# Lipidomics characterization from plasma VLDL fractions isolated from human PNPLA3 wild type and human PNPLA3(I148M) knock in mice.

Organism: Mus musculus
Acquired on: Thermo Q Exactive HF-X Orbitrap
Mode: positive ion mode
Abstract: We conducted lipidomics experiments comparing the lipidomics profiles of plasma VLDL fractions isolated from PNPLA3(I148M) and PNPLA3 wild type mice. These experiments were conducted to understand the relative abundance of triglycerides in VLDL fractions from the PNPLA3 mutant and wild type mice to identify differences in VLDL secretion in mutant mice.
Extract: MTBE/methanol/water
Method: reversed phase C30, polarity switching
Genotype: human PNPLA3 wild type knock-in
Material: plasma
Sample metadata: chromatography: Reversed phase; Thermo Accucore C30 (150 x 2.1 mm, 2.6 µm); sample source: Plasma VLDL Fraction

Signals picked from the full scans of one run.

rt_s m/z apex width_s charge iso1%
1198 210.0985 1.5e5 20 - -
1198 291.2538 1.3e5 20 - -
1199 867.7267 2.2e5 5 - -
1199 224.9086 2.0e5 26 - -
1199 665.5994 1.9e5 39 - -
1199 453.3253 1.9e5 419 - -
1199 335.2190 1.7e5 78 - -
1199 281.1721 1.7e5 82 - -
1199 293.1721 1.6e5 21 - -
1199 281.1597 1.5e5 25 - -
1200 965.7003 6.8e5 6 1 82
1200 1020.8013 3.5e5 7 1 93
1200 202.1437 3.0e5 134 - -
1200 294.1550 2.5e5 39 - -
1200 751.6333 1.9e5 29 - -
1200 1063.7704 1.9e5 4 - -
1200 224.1500 1.8e5 15 - -
1200 615.4879 1.8e5 35 - -
1200 562.5754 1.6e5 16 - -
1200 281.2335 1.4e5 7 - -
1200 215.1389 1.3e5 9 - -
1201 1011.8141 3.3e5 5 - -
1201 987.8151 2.8e5 5 - -
1201 236.1948 2.4e5 4 - -
1201 236.4383 2.3e5 8 - -
1201 293.2698 2.1e5 123 - -
1201 385.2925 2.1e5 248 - -
1201 255.1449 1.9e5 182 - -
1201 279.1441 1.9e5 12 - -
1201 689.6422 1.8e5 18 - -
1201 236.4455 1.7e5 4 - -
1201 956.7704 1.6e5 4 - -
1201 240.1081 1.3e5 12 - -
1202 339.1391 3.1e5 250 - -
1202 268.1397 1.9e5 413 - -
1202 248.1240 1.7e5 9 - -
1202 254.1610 1.5e5 34 - -
1203 270.1423 1.8e5 62 - -
1203 222.1348 1.8e5 24 - -
1203 686.6571 1.6e5 20 - -
